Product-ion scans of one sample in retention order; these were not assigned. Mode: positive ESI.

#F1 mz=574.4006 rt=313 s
493.7471 999
184.0726 769
413.7693 621
133.0850 537
533.0650 537
104.1071 529
504.3272 357
360.9586 344
140.1108 329
147.9567 327
283.7257 319
224.9134 303
327.9838 299
227.9886 284

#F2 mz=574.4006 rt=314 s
557.2737 999
574.3927 828
565.4857 655
556.3507 607
507.4253 558
487.4500 429
516.3420 349
515.2323 237
542.4737 212
541.5319 198
477.1186 187
488.3634 177
508.0514 174
528.1548 159

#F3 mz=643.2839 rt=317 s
282.9911 999
625.2239 130
463.2140 110
401.3434 75
383.3478 65
361.3124 47
283.6982 36
264.9977 29
545.0414 21

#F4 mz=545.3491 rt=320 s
419.1985 999
527.3425 845
489.0840 612
536.6132 595
487.0505 539
526.3058 527
528.0617 453
484.7469 418
485.9230 411
446.9889 356
415.1634 348
469.3332 320
379.3520 309
299.1110 296

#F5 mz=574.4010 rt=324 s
557.1962 999
556.3128 532
555.3125 240
507.2764 234
542.3218 113
565.0720 113
539.2761 101
538.3570 101
541.3997 93
565.9525 89
386.1906 88
487.2063 88
511.5243 81
509.3194 75

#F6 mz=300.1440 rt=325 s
283.1458 999
282.1964 819
284.1637 304
254.0918 242
272.2050 126
193.1128 107
240.9196 105
270.0325 103
149.0134 102
264.1302 96
212.1743 92
244.2154 87
168.0858 87
208.0309 84

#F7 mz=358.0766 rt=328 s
358.0773 999
210.0373 621
322.1007 427

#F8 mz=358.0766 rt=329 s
322.0962 999
323.0135 157
340.3076 133
339.2722 126
341.2687 117
210.1096 54
272.1212 47
343.1377 41
222.8669 37
243.1704 34
265.2624 30
144.0659 30
313.2476 30
315.2935 26

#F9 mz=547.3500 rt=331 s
529.1211 999
530.2209 925
487.1662 610
448.8199 337
284.8256 155
515.4028 132
538.6201 108
511.0360 101
512.2183 97
488.1459 93
415.4198 85
459.2216 84
425.2881 80
255.1409 80

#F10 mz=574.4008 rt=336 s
556.3822 999
557.2919 687
555.4448 499
487.2173 301
542.3140 237
537.7136 213
393.8704 183
541.5385 171
488.3177 162
514.1199 155
489.0034 152
457.0944 119
516.1783 113
539.3748 109

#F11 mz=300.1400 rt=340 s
282.1617 999
283.1065 834
168.0319 466
255.1899 301
225.2670 212
264.2094 164
253.2046 132
254.0992 132
165.1483 130
238.1852 125
240.1485 122
242.2643 118
237.2547 84
194.0683 82

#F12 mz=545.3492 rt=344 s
527.3643 999
485.1700 521
409.1773 333
184.0897 313
526.3849 232
536.7916 186
377.2453 142
447.0272 139
371.3163 133
513.4861 128
509.0762 125
511.4618 110
460.0528 94
422.7943 92

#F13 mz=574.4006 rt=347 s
556.3698 999
557.2968 663
520.4188 653
524.7693 589
542.3583 466
488.4537 431
487.2768 395
555.4508 297
452.3890 293
377.1902 232
420.4463 214
451.4685 205
539.2517 165
402.2806 164

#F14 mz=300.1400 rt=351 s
283.1566 999
282.1171 798
254.2358 460
264.1832 197
240.1407 195
222.9865 165
93.0225 131
268.2910 122
183.0084 100
240.9967 86
126.0683 84
168.1375 82
200.0817 81
269.2581 70

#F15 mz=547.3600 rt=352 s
538.4220 999
530.2889 712
529.3716 709
487.1901 384
475.0999 110
431.1648 94
528.5698 90
488.1223 87
489.3135 86
511.3038 82
512.3216 77
371.1551 70
433.1904 68
448.9597 67

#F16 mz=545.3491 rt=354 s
527.3296 999
526.2678 747
485.2520 643
487.3205 361
484.0850 346
500.1669 306
537.3259 276
331.1607 273
539.0791 260
509.2783 240
439.2416 239
409.0836 204
186.1394 193
346.2998 188

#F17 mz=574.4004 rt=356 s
451.3970 999
556.3818 845
555.5881 802
487.2139 693
488.3710 633
452.3529 599
557.3397 509
430.9000 395
520.4490 385
542.1191 375
538.6734 272
419.3575 232
510.9768 222
524.5466 222

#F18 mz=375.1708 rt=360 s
319.1090 999
375.1720 640
263.0466 435

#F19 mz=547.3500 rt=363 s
529.3054 999
530.2820 961
487.2929 644
488.3064 269
511.4003 159
538.9362 129
410.9706 127
528.4321 127
387.0013 126
459.1763 114
505.2585 102
449.0364 96
486.5678 92
475.6855 91

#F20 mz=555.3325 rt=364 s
537.1749 999
313.1532 204
519.2564 175
538.2156 166
546.7803 148
495.2833 117
497.3278 115
496.6717 101
479.1415 98
467.2332 75
486.7932 75
470.0427 61
383.1747 56
523.2863 56

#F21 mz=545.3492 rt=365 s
527.2410 999
486.9868 788
485.1228 544
484.1870 530
509.3321 458
342.0176 435
431.4212 385
528.3984 342
526.1121 321
192.0374 312
459.9785 285
279.0440 208
513.2071 151
266.9368 132

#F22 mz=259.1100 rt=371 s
203.0466 999
259.1105 586
105.0333 25

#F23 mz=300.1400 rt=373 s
283.1374 999
282.1912 507
264.2023 243
254.1866 201
239.9395 190
97.0409 148
168.0071 104
228.1463 101
255.3023 95
265.2041 77
141.9863 65
190.1075 64
224.0419 61
184.0036 59

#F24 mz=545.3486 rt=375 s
527.2448 999
183.9484 860
184.9566 231
485.0345 126
526.4654 113
484.1105 70
528.2932 67
459.8823 59
509.6768 44
341.1447 41
427.9152 39
447.1840 37
495.5125 30
450.8168 29

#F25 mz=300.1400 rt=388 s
300.1392 999
283.9755 961
283.1031 698
282.1815 459
240.1391 117
272.1398 111
184.1077 93
106.0302 91
264.2652 88
242.2278 82
225.0085 69
226.9922 64
206.1884 61
258.0742 61

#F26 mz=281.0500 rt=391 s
263.1003 999
207.0035 639
206.0868 366
267.0490 257
205.0170 219
239.2203 162
148.8741 132
137.0950 127
193.0453 117
265.1144 109
145.1623 99
123.0492 94
151.1090 85
107.0674 84

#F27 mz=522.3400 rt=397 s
184.0732 999
185.0768 401
186.0777 264
104.1068 36
522.3469 26
504.3355 25

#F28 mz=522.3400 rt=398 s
504.3017 999
184.0477 862
185.0281 373
186.0424 235
503.3606 196
502.3802 39

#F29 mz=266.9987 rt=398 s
183.0920 999
145.1042 523
129.0735 469
249.9851 425
250.9998 319
130.9625 232

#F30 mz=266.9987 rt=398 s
249.1792 999
211.1328 308
176.0238 299
169.0641 207
239.1606 184
231.1178 165
208.9543 161
203.1408 149
129.0360 139
123.1474 100
248.3053 96
250.1036 95
151.0616 88
97.1121 84

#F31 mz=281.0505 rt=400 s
263.2336 999
245.2978 742
207.1046 507
267.0399 430
265.1914 238
264.2309 220
161.0923 193
235.2337 179
231.2188 137
121.0418 131
249.2669 129
123.0521 112
225.1419 112
196.2388 90

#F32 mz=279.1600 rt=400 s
149.0232 999

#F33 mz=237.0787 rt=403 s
219.1950 999
104.0475 644
191.1821 342
209.1425 222
104.9616 162
179.8808 147
201.2398 146
159.1680 120
137.0668 95
163.1755 76
179.1227 65
207.2357 60
218.2613 59
147.1871 50

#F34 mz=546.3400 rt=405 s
184.0730 999
104.1067 424
185.0767 356
186.0775 217
546.3453 204
105.1100 134
528.3351 100

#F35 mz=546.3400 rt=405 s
528.3563 999
527.3896 703
529.3701 464
184.0847 284
185.0781 93
186.0762 56
526.3789 38

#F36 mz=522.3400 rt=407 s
184.0732 999
522.3454 694
104.1068 430
185.0768 379
186.0776 256
504.3352 153
105.1101 142
503.3345 23

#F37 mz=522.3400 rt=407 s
504.2185 999
183.9642 272
503.2534 260
184.9463 95
185.9636 71
502.2637 45

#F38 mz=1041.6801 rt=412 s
184.0733 999
104.1068 570
521.3428 458
520.3401 311
522.3457 306
185.0769 173
503.3330 94
105.1101 93
502.3298 65
504.3358 53
186.0777 52
124.9997 40
258.1099 26

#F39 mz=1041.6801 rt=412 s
521.3491 999
520.3659 707
522.3167 518
624.4427 266
625.4272 186
623.4427 150
503.3318 140
502.3361 105
504.3246 79
535.3632 58
534.3367 45
536.4069 33

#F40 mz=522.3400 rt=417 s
184.0732 999
104.1068 482
185.0768 391
522.3458 303
186.0777 266
105.1101 150
504.3351 118
339.2790 21

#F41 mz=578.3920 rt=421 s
559.4467 999
520.3092 943
560.4286 846
165.1299 216
541.4370 183
146.9890 171
542.5386 159
211.0687 122
279.2380 111
546.4665 87
421.4124 84
263.2173 81
349.4005 79
183.1266 75

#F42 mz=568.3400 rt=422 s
509.2637 999
146.9818 723
568.3389 367
363.2895 290
455.2172 207
385.2712 148
456.2204 59
184.0733 52
104.1069 40
375.2515 21

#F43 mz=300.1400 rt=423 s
282.3148 999
244.1797 267
284.0675 260
113.1252 244
223.1897 199
180.1035 180
230.1891 174
212.1892 130
168.1837 115
156.0536 113
281.0677 103
266.3131 88
154.1518 83
271.2874 83

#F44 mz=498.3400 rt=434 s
184.0731 999
185.0767 440
186.0775 313
498.3405 48
480.3342 39
104.1066 33

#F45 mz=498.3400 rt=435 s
480.2510 999
183.9788 867
184.9811 394
479.2754 272
185.9743 238
478.2223 53

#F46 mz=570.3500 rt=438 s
552.2711 999
184.0032 193
553.3505 131
510.2016 94
511.1919 50
371.1624 30

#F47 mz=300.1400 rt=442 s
300.1441 999
283.1599 753
244.1591 335
282.3534 324
284.0164 158
158.9820 156
240.0806 140
223.0969 123
241.3013 105
254.2585 91
265.2663 79
136.8359 55
100.0359 53
153.0871 49

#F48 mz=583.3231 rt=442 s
184.0730 999
104.1069 273
155.0102 273
185.0765 255
186.0774 111
146.9815 110
341.3028 89
498.2543 79
554.3065 68
106.0919 61
129.1504 58
526.9968 57
95.8935 51
145.9978 50

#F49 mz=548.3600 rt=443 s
184.0731 999
104.1067 363
185.0768 336
487.2189 237
186.0776 216
548.3593 182
105.1101 101
530.3501 83
167.9794 59
505.2290 31
124.9994 23

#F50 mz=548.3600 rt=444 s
530.3182 999
487.1875 383
184.0096 189
531.3005 71
185.0531 70
529.3691 54
186.0733 49
488.2286 39
528.3890 34
512.3588 21

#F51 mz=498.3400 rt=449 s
184.0732 999
104.1068 437
185.0769 374
498.3455 266
186.0776 252
105.1100 128
480.3353 95
315.2804 22
479.3335 21

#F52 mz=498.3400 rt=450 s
479.3316 999
480.2995 620
184.0329 298
185.0257 116
104.0483 80
186.0499 47
478.3969 33
105.0319 33

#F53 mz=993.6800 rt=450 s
184.0733 999
497.3430 692
104.1068 616
496.3401 478
498.3453 469
185.0769 190
479.3327 108
105.1101 106
478.3293 81
480.3347 69
186.0776 66
124.9997 29
258.1101 25

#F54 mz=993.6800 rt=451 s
497.3150 999
496.3384 725
498.2920 620
600.3964 316
601.3780 256
479.3098 179
599.3640 164
478.2986 138
480.2982 105
511.3166 71
510.3292 52
512.3110 42

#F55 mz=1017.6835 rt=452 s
184.0731 999
496.3396 270
104.1068 157
522.3553 69
478.3289 48
124.9997 29

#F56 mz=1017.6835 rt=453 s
496.2330 999
522.2637 910
625.3311 322
478.2460 158
504.2477 130
510.2810 71
679.2653 61
536.2644 54
521.6354 53
958.5181 24

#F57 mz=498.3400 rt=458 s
184.0732 999
104.1068 460
185.0769 411
186.0776 308
498.3450 188
105.1100 147
480.3350 91
315.2805 34
106.1103 24
124.9997 22

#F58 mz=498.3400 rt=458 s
480.2823 999
479.2957 346
184.0060 232
185.0298 100
186.0110 72
104.0374 63
478.2910 58
105.0471 30

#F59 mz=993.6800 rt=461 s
184.0731 999
497.3425 708
104.1067 659
496.3394 431
498.3449 430
185.0767 195
479.3322 114
105.1099 112
478.3284 71
186.0775 68
480.3347 67
459.2493 28
124.9996 20

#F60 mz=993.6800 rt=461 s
497.2991 999
498.3118 640
496.2977 614
600.3937 294
601.3763 286
479.2978 165
480.3318 116
599.4488 105
478.3107 93
511.3271 70
510.4405 70
518.2692 60
512.3805 50

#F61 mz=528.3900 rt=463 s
184.0729 999
104.1066 412
510.3827 105
220.2400 26
125.1181 24
400.0596 24
183.1928 23
194.9946 22
203.9335 22
243.2094 21
313.2658 20

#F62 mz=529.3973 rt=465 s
512.4007 999
184.0648 245
511.4145 228
185.0383 62

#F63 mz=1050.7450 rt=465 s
184.0732 999
104.1068 544
529.3989 483
522.3556 469
511.3885 89
504.3449 87
523.3583 60
530.4011 47
258.1103 32
124.9997 31

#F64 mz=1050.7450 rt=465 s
522.3523 999
529.3835 974
625.4012 275
632.4722 270
511.3640 171
504.3375 158
543.3854 70
536.3479 58
528.5930 49
523.2964 25

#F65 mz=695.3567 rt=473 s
184.0158 999
656.8677 506
677.6517 179
634.1399 169
686.9544 169
571.4017 161
607.2722 134
635.5939 127
395.4743 113
592.0845 105
676.6396 100
610.3651 89
594.6752 46
437.1151 44

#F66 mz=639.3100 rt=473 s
583.2482 999
527.1855 275
582.2456 229
639.3118 182
526.1837 133
394.0897 81
395.0909 74
393.0865 45
337.0237 28
338.0267 25
471.1215 20

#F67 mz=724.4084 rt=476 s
638.3732 999
637.3109 971
707.5502 417
706.5756 285
300.2490 243
659.4558 227
239.0941 221
632.3968 202
185.0854 200
695.4137 195
666.4711 181
415.4247 172
664.4172 160
523.3588 154

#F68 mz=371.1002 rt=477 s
285.0095 999
355.0697 922
266.9988 575
281.0513 113
299.0619 65
149.0446 54
339.0387 41
268.9787 39

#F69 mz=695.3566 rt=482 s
634.2376 999
676.3381 877
393.4052 640
631.6190 582
663.7150 541
621.1205 537
677.5988 514
507.4644 480
184.1047 473
560.3759 387
567.3254 351
303.1933 332
450.3586 301
511.5041 291

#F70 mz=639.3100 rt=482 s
583.2480 999
527.1857 266
582.2455 213
639.3114 168
526.1837 131
394.0892 73
395.0910 65
393.0863 38
337.0237 28
338.0274 24

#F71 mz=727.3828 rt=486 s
669.3314 999
613.2674 721
369.1828 293
557.2066 205
550.4168 43
450.1410 40
313.1186 39
213.8476 38
568.3272 36
263.9571 29

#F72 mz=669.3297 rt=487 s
613.2687 999
369.1826 993
557.2065 536
669.3316 501
313.1199 287
181.0261 169
283.1093 111
245.0938 78
501.1440 36
383.1983 33
339.1720 29
353.1879 27
189.0311 27
227.0469 25

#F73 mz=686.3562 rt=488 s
386.2085 999
401.2085 678
230.0936 290
245.0944 241
613.2682 160
369.1829 123
226.0624 122
241.0620 101
457.1508 94
669.3331 92
189.0307 88
557.1959 72
174.0308 59
301.1524 57

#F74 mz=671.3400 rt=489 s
615.2750 999
370.1855 736
671.3381 626
614.2720 590
369.1825 483
371.1880 439
559.2120 431
558.2097 345
181.0261 200
314.1235 182
313.1199 179
315.1256 92
283.1090 85
557.2062 81

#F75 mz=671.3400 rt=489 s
614.3312 999
615.2081 731
613.3326 122
370.1732 71
558.1785 69
559.1656 49
369.1501 49
371.1635 23

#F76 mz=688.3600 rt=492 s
184.0733 999
386.2104 233
403.2109 165
402.2183 119
277.8572 119
686.0998 112
201.8183 105
558.1716 104
186.1235 101
526.5351 101
92.0943 100
241.1560 92

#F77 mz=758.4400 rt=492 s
671.2463 999
670.2538 453
669.2349 216

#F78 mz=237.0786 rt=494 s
219.0165 999
104.0940 258
135.1065 256
223.1823 221
175.0214 157
159.1581 139
144.9632 121
99.0303 112
177.1084 55
90.0171 50
97.1363 43
138.9811 37
220.2339 25
195.9054 23

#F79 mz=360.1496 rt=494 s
311.0787 999
343.1261 926
342.2774 390
282.9445 213
300.8713 196
237.0952 111
227.1960 107
150.8743 83
143.1005 66
299.8972 54
121.9516 30
118.9856 29
193.0598 25
328.1003 22

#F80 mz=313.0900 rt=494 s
227.0394 999
226.0433 813
225.0421 767
243.0343 554
242.0382 458
209.0287 414
241.0378 399
223.0274 313
224.0278 310
208.0324 305
207.0322 288
107.0521 224
211.0078 67
91.0382 52

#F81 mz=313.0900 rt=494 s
225.0135 999
209.1401 840
224.0160 466
207.0322 386
223.1066 381
208.0005 311
243.0693 275
227.1444 234
226.0247 146
89.0362 133
211.1384 129
281.2756 109
242.0454 107
240.8871 87

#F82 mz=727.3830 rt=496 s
669.3314 999
613.2689 748
369.1819 238
557.1953 162
140.0406 68
194.9700 63
325.6568 59
261.1797 57
607.6401 56
498.7955 55
528.2205 53
202.9565 52
283.3017 52
200.2497 51

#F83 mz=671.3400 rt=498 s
615.2754 999
370.1859 672
671.3386 626
614.2728 455
369.1828 448
559.2124 445
371.1884 434
558.2104 299
181.0262 193
314.1237 178
313.1200 155
315.1261 86
284.1128 77
283.1095 71

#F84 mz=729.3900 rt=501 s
671.2617 999
670.3084 328
669.5398 63
711.4078 25

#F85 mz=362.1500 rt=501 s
313.0739 999
141.0633 709
345.2027 708
164.8430 349
326.4010 331
185.0891 254
270.1527 158
200.0855 154
284.0480 154
255.0847 146
134.0626 143
186.1094 135
95.0093 126
187.0011 121

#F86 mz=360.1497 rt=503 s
343.2944 999
311.0908 694
300.7841 205
325.2433 130
223.9781 118
344.0705 76
301.8929 48
347.8345 46
99.1127 32
110.9787 31

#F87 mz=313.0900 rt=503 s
227.0394 999
243.0339 601
225.0264 471
225.0403 470
209.0288 358
241.0379 257
226.0430 224
207.0321 188
242.0384 167
223.0269 154
107.0521 151
224.0265 111
208.0324 88
91.0381 62

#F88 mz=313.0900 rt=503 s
225.0307 999
208.8604 795
224.0309 261
243.1109 234
281.2254 220
223.0446 206
240.9866 101
206.8472 99
211.1505 83
151.0641 82
227.0275 81
226.0174 80
157.1678 76
244.0377 70

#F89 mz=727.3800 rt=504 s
669.3310 999
727.3848 374
613.2678 337
369.1776 101
190.9863 51
667.4604 50
235.9619 46
248.9750 46
143.0367 42
381.7603 41
249.7279 41
104.9707 40
233.2128 39
502.4484 38

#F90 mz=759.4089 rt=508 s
401.2083 999
245.0934 171
701.3574 128
241.0620 115
371.1966 43
189.0309 36
184.0728 26
301.1563 22

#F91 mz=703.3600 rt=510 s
402.1661 999
401.2245 757
403.1357 275
646.2485 62
245.0669 40
188.9824 31
241.0085 29
647.2380 28
372.1662 28
246.0702 24
371.0945 22

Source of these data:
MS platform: LTQ Velos ETD
Method: LC-MS/MS lipidomics, positive mode
Run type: pooled QC
Title: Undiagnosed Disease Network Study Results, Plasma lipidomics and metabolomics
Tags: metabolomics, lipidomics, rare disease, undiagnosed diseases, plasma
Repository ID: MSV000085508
